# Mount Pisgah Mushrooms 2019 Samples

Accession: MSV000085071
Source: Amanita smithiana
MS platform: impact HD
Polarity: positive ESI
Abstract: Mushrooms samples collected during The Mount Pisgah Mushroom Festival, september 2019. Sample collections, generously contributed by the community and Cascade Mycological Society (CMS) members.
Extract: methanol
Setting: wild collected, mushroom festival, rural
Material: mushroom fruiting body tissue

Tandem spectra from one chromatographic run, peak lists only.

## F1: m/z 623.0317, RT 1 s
major: 475.9899 / 477.9854 / 540.0041 / 558.0168 / 623.0320. minor: 393.9633 / 413.9725 / 415.9660 / 455.9827 / 541.0078.

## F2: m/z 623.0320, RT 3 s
major: 393.9633 / 475.9896 / 477.9847 / 540.0042 / 558.0163 / 623.0319. minor: 413.9707 / 415.9663 / 455.9836 / 541.0068.

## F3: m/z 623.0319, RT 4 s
major: 455.9807 / 475.9893 / 477.9847 / 540.0038 / 558.0150 / 623.0309. minor: 393.9627 / 413.9711 / 415.9646 / 541.0074.

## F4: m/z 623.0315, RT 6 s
major: 393.9636 / 455.9827 / 475.9899 / 477.9846 / 540.0043 / 558.0157 / 623.0314. minor: 331.9421 / 413.9697 / 415.9660.

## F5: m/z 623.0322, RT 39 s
major: 475.9889 / 477.9850 / 540.0046 / 558.0145 / 623.0318. minor: 393.9633 / 413.9738 / 415.9661 / 455.9816 / 541.0041.

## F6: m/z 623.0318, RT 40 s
major: 393.9629 / 475.9883 / 477.9845 / 540.0040 / 558.0142 / 623.0311. minor: 331.9435 / 413.9716 / 415.9681 / 455.9819.

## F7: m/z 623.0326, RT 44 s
major: 393.9649 / 455.9813 / 475.9911 / 477.9852 / 540.0042 / 558.0145 / 623.0319. minor: 413.9699 / 415.9672 / 541.0072.

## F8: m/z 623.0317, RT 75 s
major: 393.9641 / 475.9885 / 477.9840 / 540.0034 / 558.0159 / 623.0313. minor: 413.9709 / 415.9658 / 455.9825 / 541.0070.

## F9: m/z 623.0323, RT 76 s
major: 393.9649 / 477.9843 / 540.0035 / 558.0150 / 623.0316. minor: 331.9426 / 413.9694 / 415.9645 / 455.9825 / 475.9882.

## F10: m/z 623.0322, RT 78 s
major: 393.9611 / 455.9828 / 475.9899 / 477.9836 / 540.0045 / 558.0141 / 623.0322. minor: 413.9698 / 415.9667 / 541.0069.

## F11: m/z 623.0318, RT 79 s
major: 393.9637 / 477.9851 / 540.0031 / 558.0148 / 623.0318. minor: 331.9425 / 413.9702 / 415.9656 / 455.9810 / 475.9888.

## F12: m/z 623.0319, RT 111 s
major: 393.9629 / 455.9824 / 475.9907 / 477.9857 / 540.0034 / 558.0135 / 623.0316. minor: 413.9717 / 415.9663 / 541.0077.

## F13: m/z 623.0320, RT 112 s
major: 475.9911 / 477.9844 / 540.0043 / 558.0154 / 623.0315. minor: 331.9435 / 393.9640 / 413.9694 / 415.9659 / 455.9812.

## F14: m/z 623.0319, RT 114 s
major: 393.9630 / 455.9833 / 475.9893 / 477.9841 / 540.0032 / 558.0170 / 623.0305. minor: 413.9705 / 415.9652 / 541.0035.

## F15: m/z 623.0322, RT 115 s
major: 393.9631 / 475.9894 / 477.9859 / 540.0038 / 558.0155 / 623.0327. minor: 413.9699 / 415.9661 / 455.9841 / 541.0078.

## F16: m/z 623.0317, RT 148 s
major: 393.9630 / 455.9840 / 475.9892 / 477.9828 / 540.0035 / 558.0144 / 623.0314. minor: 331.9430 / 413.9695 / 415.9659.

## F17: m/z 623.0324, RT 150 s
major: 475.9914 / 477.9855 / 540.0034 / 558.0145 / 623.0314. minor: 331.9438 / 393.9650 / 413.9697 / 415.9672 / 455.9799.

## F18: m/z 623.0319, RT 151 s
major: 393.9634 / 477.9844 / 540.0037 / 558.0148 / 623.0317. minor: 413.9720 / 415.9683 / 455.9812 / 475.9891 / 541.0077.

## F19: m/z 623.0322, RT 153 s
major: 477.9856 / 540.0034 / 558.0165 / 623.0318. minor: 393.9640 / 413.9696 / 415.9645 / 455.9828 / 475.9908 / 541.0054.

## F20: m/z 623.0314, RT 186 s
major: 475.9880 / 477.9840 / 540.0037 / 558.0175 / 623.0328. minor: 393.9625 / 413.9694 / 415.9666 / 455.9821 / 541.0093.

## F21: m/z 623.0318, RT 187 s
major: 393.9628 / 455.9820 / 475.9886 / 477.9854 / 540.0033 / 558.0157 / 623.0330. minor: 331.9432 / 413.9698 / 415.9666.

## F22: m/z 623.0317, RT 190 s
major: 455.9812 / 475.9898 / 477.9865 / 540.0049 / 558.0154 / 623.0328. minor: 393.9622 / 413.9687 / 415.9667 / 541.0062.

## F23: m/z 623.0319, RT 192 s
major: 393.9609 / 475.9893 / 477.9867 / 540.0035 / 558.0155 / 623.0323. minor: 413.9706 / 415.9658 / 455.9832 / 541.0085.

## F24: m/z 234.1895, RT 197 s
major: 88.0440 / 186.1654. minor: 84.9289 / 118.0597 / 130.9749 / 138.9780 / 148.9888 / 166.9974 / 187.1674 / 234.1898.

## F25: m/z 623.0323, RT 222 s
major: 393.9627 / 475.9897 / 477.9842 / 540.0039 / 558.0164 / 623.0317. minor: 413.9724 / 415.9637 / 455.9822 / 541.0085.

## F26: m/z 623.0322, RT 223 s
major: 393.9648 / 475.9900 / 477.9851 / 540.0037 / 558.0160 / 623.0316. minor: 413.9697 / 415.9651 / 455.9798 / 541.0044.

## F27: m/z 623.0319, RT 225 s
major: 393.9628 / 475.9857 / 477.9855 / 540.0037 / 558.0166 / 623.0319. minor: 331.9429 / 413.9707 / 415.9663 / 455.9838.

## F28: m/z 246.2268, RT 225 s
major: 228.2153 / 246.2265. minor: 70.0318 / 88.0447 / 102.0625 / 106.0581 / 184.1862 / 202.1968 / 229.2176.

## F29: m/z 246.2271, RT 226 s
major: 228.2151 / 246.2265. minor: 70.0307 / 85.0685 / 88.0444 / 102.0605 / 106.0569 / 125.0689 / 184.1835 / 202.1990.

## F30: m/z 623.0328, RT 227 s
major: 393.9626 / 475.9865 / 477.9832 / 540.0040 / 558.0140 / 623.0314. minor: 413.9724 / 415.9681 / 455.9825 / 541.0021.

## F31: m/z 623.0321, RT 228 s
major: 393.9626 / 455.9829 / 475.9900 / 477.9862 / 540.0033 / 558.0143 / 623.0318. minor: 413.9687 / 415.9662 / 541.0083.

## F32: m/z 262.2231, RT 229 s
major: 88.0444 / 214.1982 / 262.2226. minor: 91.0231 / 118.0580 / 122.0536 / 130.9747 / 148.9893 / 215.2024 / 244.2120.

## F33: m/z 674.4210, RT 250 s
major: 185.0768 / 186.0810 / 229.0702 / 230.0791 / 630.4339 / 674.4203. minor: 127.0107 / 231.0796 / 631.4326 / 632.4272.

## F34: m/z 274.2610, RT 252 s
major: 256.2484 / 274.2598. minor: 70.0313 / 88.0449 / 102.0619 / 106.0575 / 212.2192 / 230.2320 / 257.2513.

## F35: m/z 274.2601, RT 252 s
major: 256.2480 / 274.2598. minor: 70.0311 / 88.0446 / 102.0620 / 106.0577 / 212.2181 / 230.2311 / 257.2517.

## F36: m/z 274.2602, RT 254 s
major: 256.2475 / 274.2597. minor: 70.0303 / 88.0440 / 102.0628 / 106.0572 / 212.2171 / 230.2312 / 231.2334 / 257.2529.

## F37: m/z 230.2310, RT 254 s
major: 212.2183 / 230.2305. minor: 84.9285 / 148.0630.

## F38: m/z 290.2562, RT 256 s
major: 88.0446 / 242.2320 / 290.2559. minor: 118.0589 / 122.0541 / 243.2351 / 272.2429.

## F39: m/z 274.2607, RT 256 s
major: 256.2499 / 274.2595. minor: 70.0309 / 88.0451 / 102.0632 / 106.0580 / 130.9715 / 212.2198 / 230.2305 / 254.2293.

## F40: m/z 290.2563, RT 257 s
major: 242.2324 / 243.2336 / 290.2563. minor: 88.0444 / 116.0422 / 118.0583 / 123.0883 / 145.0248 / 202.0864 / 288.2437.

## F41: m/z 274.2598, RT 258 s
major: 254.2319 / 274.2597. minor: 86.0308 / 88.0464 / 100.0454 / 106.0579 / 235.1489 / 255.2352 / 256.2496 / 272.2432.

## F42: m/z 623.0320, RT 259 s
major: 393.9629 / 455.9816 / 475.9889 / 477.9843 / 540.0031 / 558.0148 / 623.0322. minor: 331.9434 / 415.9661 / 541.0077.

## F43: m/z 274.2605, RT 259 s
major: 254.2314 / 274.2603. minor: 86.0284 / 88.0434 / 95.0553 / 100.0470 / 106.0565 / 255.2329 / 256.2464 / 257.2533.

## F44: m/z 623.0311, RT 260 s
major: 393.9626 / 455.9832 / 475.9895 / 477.9843 / 540.0029 / 558.0162 / 623.0322. minor: 331.9431 / 413.9716 / 541.0056.

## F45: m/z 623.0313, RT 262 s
major: 393.9610 / 413.9691 / 415.9660 / 475.9890 / 477.9847 / 540.0045 / 558.0162 / 623.0322. minor: 455.9844 / 541.0041.

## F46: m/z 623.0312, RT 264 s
major: 393.9622 / 455.9812 / 475.9904 / 477.9841 / 540.0039 / 558.0142 / 623.0311. minor: 413.9696 / 415.9661 / 541.0048.

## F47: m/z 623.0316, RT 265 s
major: 393.9627 / 455.9832 / 475.9899 / 477.9853 / 540.0037 / 558.0159 / 623.0320. minor: 331.9440 / 415.9665 / 541.0074.

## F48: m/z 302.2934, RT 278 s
major: 284.2812 / 302.2938. minor: 88.0438 / 102.0625 / 106.0570 / 130.9769 / 175.0116 / 198.0826 / 240.2497 / 258.2639.

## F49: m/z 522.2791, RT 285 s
major: 154.9872 / 172.9997 / 337.2640 / 338.2653. minor: 88.0080 / 95.0548 / 98.9546 / 184.0527 / 263.2218 / 350.2586.

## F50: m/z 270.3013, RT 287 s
major: 186.2011 / 270.3009. minor: 98.9459 / 100.0822 / 130.9756 / 136.0382 / 148.9888 / 176.9819 / 184.1833 / 187.2041.

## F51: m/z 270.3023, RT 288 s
major: 186.2013 / 270.3009. minor: 130.9764 / 136.0382 / 148.9893 / 158.1728 / 184.1885 / 187.2040.

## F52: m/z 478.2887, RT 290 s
major: 306.2668 / 337.2636 / 338.2670. minor: 81.0384 / 95.0551 / 98.9531 / 154.9843 / 263.2216 / 307.2693 / 339.2717.

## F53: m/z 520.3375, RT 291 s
major: 104.0782 / 184.0527 / 520.3357. minor: 86.0652 / 124.9749 / 185.0562 / 337.2640 / 502.3269.

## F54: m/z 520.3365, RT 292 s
major: 104.0779 / 184.0528. minor: 86.0651 / 124.9732 / 185.0556 / 337.2658 / 502.3248 / 520.3367.

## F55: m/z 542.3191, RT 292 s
major: 104.0781 / 146.9568 / 483.2434 / 484.2498 / 542.3207. minor: 109.0751 / 175.0138 / 184.0516 / 337.2603 / 485.2524.

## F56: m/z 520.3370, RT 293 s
major: 104.0779 / 184.0527 / 520.3334. minor: 86.0653 / 124.9723 / 175.0137 / 185.0553 / 258.0977 / 337.2655 / 502.3344.

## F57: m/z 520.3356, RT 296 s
major: 184.0530. minor: 86.0652 / 104.0782 / 123.0892 / 189.0291 / 237.0556 / 337.2649 / 339.2821 / 433.2886 / 520.3371.

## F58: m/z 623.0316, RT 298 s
major: 393.9639 / 455.9847 / 475.9895 / 477.9860 / 540.0035 / 558.0148 / 623.0316. minor: 331.9442 / 413.9691 / 541.0025.

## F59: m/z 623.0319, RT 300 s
major: 393.9625 / 455.9816 / 475.9889 / 477.9858 / 540.0035 / 558.0137 / 623.0325. minor: 413.9724 / 415.9674 / 541.0074.

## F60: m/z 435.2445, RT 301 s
major: 98.9543 / 154.9870 / 337.2628 / 338.2668. minor: 81.0376 / 93.0399 / 95.0561 / 109.0724 / 245.2092 / 263.2225.

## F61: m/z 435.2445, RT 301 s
major: 95.0548 / 98.9544 / 109.0731 / 154.9864 / 263.2219 / 337.2632 / 338.2666. minor: 81.0381 / 121.0740 / 173.0016.

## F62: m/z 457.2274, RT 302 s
major: 95.0542 / 120.9394 / 194.9855 / 337.2627 / 338.2649 / 457.2233. minor: 81.0388 / 179.1199 / 359.2452 / 377.2601.

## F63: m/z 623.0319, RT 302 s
major: 477.9850 / 540.0037 / 558.0153 / 623.0315. minor: 331.9445 / 393.9629 / 415.9644 / 455.9829 / 475.9881 / 541.0075.

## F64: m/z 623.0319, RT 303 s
major: 393.9637 / 455.9803 / 475.9879 / 477.9866 / 540.0037 / 558.0136 / 623.0322. minor: 413.9689 / 415.9653 / 541.0064.

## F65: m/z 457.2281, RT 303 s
major: 194.9824 / 337.2634 / 377.2582 / 457.2273. minor: 120.9396 / 176.9711 / 338.2677 / 359.2448 / 378.2589 / 439.2179.

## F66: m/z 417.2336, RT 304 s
major: 81.0381 / 95.0547 / 98.9549 / 154.9869 / 263.2221. minor: 93.0408 / 109.0726 / 121.0744 / 161.1117 / 175.1264.

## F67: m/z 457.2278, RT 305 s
major: 194.9834 / 337.2635 / 457.2267. minor: 95.0555 / 120.9393 / 176.9713 / 338.2667 / 359.2438 / 377.2582 / 439.2166.

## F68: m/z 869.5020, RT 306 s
major: 154.9867 / 245.2108 / 263.2226 / 337.2646 / 338.2672. minor: 173.0002 / 246.2165 / 264.2249 / 417.2326 / 418.2409.

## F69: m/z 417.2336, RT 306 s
major: 81.0375 / 95.0553 / 98.9554 / 119.0585 / 154.9861 / 263.2216. minor: 93.0412 / 109.0717 / 121.0724 / 133.0731.

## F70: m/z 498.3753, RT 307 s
major: 236.1329 / 480.3640 / 498.3750. minor: 144.0773 / 237.1363 / 337.2635 / 481.3680.

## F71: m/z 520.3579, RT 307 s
major: 184.0526 / 417.2914 / 433.2858 / 434.2898 / 520.3582. minor: 104.0777 / 185.0531 / 418.2939 / 435.2937 / 461.2819.

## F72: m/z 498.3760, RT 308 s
major: 236.1329 / 480.3613 / 498.3759. minor: 144.0767 / 237.1378 / 238.1395 / 337.2595 / 481.3674.

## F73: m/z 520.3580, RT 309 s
major: 104.0781 / 175.0123 / 184.0516 / 433.2860 / 434.2902 / 520.3553. minor: 124.9731 / 417.2914 / 435.3085 / 473.1901.

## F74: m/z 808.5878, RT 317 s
major: 146.9580 / 184.0544 / 207.9802 / 603.5367 / 625.5187 / 626.5189 / 749.5078 / 750.5171 / 808.5834. minor: 604.5411.

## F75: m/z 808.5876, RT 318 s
major: 146.9577 / 184.0541 / 207.9786 / 603.5359 / 625.5166 / 626.5183 / 749.5165 / 750.5239 / 808.5875. minor: 627.5314.

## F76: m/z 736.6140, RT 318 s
major: 474.3721 / 498.3731 / 599.5034 / 600.5080 / 736.6113. minor: 109.0746 / 236.1337 / 337.2680 / 475.3762 / 644.0091.

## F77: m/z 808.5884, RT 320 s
major: 146.9565 / 184.0532 / 207.9800 / 603.5319 / 625.5182 / 626.5218 / 749.5143 / 750.5113 / 806.5691 / 808.5856.

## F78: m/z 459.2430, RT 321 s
major: 194.9824 / 337.2626 / 339.2804 / 340.2832 / 457.2292 / 459.2434. minor: 120.9387 / 339.2125 / 379.2715 / 441.2311.

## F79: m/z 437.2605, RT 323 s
major: 98.9542 / 121.0733 / 135.0923 / 154.9872 / 265.2398 / 339.2795 / 340.2826. minor: 95.0547 / 109.0726 / 172.9988.

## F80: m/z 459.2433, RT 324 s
major: 120.9396 / 194.9834 / 337.2645 / 339.2789 / 457.2279 / 459.2415. minor: 339.2110 / 340.2836 / 379.2732 / 441.2346.

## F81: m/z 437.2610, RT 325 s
major: 81.0378 / 97.0711 / 98.9547 / 135.0894 / 154.9873 / 265.2409 / 337.2616 / 339.2798 / 340.2845. minor: 95.0533.

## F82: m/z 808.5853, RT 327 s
major: 146.9578 / 184.0530 / 207.9793 / 603.5298 / 625.5205 / 626.5190 / 749.5106 / 750.5135 / 808.5875. minor: 604.5412.

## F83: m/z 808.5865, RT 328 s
major: 146.9577 / 184.0527 / 207.9787 / 603.5347 / 625.5169 / 626.5167 / 749.5129 / 750.5128 / 808.5894. minor: 805.5612.

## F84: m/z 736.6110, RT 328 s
major: 474.3738 / 599.5019 / 600.5077 / 736.6107. minor: 184.0499 / 236.1314 / 263.2226 / 337.2670 / 475.3757 / 498.3749.

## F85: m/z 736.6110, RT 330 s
major: 474.3750 / 599.5016 / 600.5092 / 736.6132. minor: 95.0547 / 236.1339 / 263.2221 / 456.3641 / 475.3811 / 498.3758.

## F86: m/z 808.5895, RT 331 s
major: 146.9574 / 184.0537 / 207.9789 / 603.5369 / 625.5160 / 626.5231 / 749.5132 / 750.5161 / 806.5638 / 808.5877.

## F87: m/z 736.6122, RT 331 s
major: 474.3744 / 498.3744 / 599.5028 / 600.5064 / 736.6127. minor: 236.1335 / 263.2222 / 306.2708 / 475.3787 / 499.3893.

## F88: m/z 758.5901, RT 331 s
major: 184.0529 / 575.5049 / 758.5938. minor: 185.0562 / 576.5077 / 577.5181 / 599.5012 / 671.5236 / 672.5271 / 684.5580.

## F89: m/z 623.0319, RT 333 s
major: 393.9634 / 475.9892 / 477.9860 / 540.0028 / 558.0164 / 623.0321. minor: 413.9696 / 415.9671 / 455.9814 / 541.0070.

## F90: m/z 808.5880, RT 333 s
major: 146.9574 / 184.0522 / 207.9786 / 603.5344 / 625.5173 / 626.5216 / 749.5111 / 750.5135 / 808.5836. minor: 604.5326.

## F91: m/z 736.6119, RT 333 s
major: 474.3711 / 599.5001 / 600.5029 / 736.6107. minor: 236.1328 / 263.2230 / 306.2697 / 475.3807 / 498.3697 / 499.3723.

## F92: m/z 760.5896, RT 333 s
major: 184.0527 / 575.5029 / 671.5234 / 758.5873. minor: 163.9844 / 185.0555 / 576.5052 / 577.5101 / 672.5234 / 760.5912.

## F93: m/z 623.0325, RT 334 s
major: 475.9887 / 477.9836 / 540.0035 / 558.0157 / 623.0320. minor: 393.9606 / 413.9706 / 415.9675 / 455.9842 / 541.0076.

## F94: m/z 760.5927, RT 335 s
major: 184.0526 / 575.5015 / 671.5233 / 758.5928. minor: 163.9851 / 185.0556 / 576.5059 / 577.5133 / 672.5284 / 760.5896.

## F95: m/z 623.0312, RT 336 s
major: 393.9615 / 475.9881 / 477.9861 / 540.0042 / 558.0138 / 623.0320. minor: 413.9707 / 415.9683 / 455.9818 / 541.0067.

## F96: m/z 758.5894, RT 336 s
major: 184.0529 / 575.5030 / 671.5192. minor: 185.0557 / 576.5035 / 577.5177 / 599.4989 / 672.5303 / 684.5477 / 758.5903.

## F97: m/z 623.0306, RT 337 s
major: 393.9646 / 475.9893 / 477.9850 / 540.0045 / 558.0153 / 623.0323. minor: 413.9678 / 415.9650 / 455.9833 / 541.0027.

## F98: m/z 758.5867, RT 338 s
major: 184.0526 / 575.5020 / 671.5237 / 758.5938. minor: 185.0553 / 576.5048 / 577.5125 / 599.5013 / 672.5265 / 684.5562.

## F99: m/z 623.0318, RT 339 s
major: 393.9638 / 475.9892 / 477.9868 / 540.0039 / 558.0141 / 623.0325. minor: 413.9690 / 415.9664 / 455.9826 / 541.0057.

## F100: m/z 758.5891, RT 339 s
major: 184.0525 / 575.5033 / 671.5231. minor: 185.0562 / 576.5051 / 577.5156 / 599.5007 / 672.5251 / 684.5591 / 758.5898.
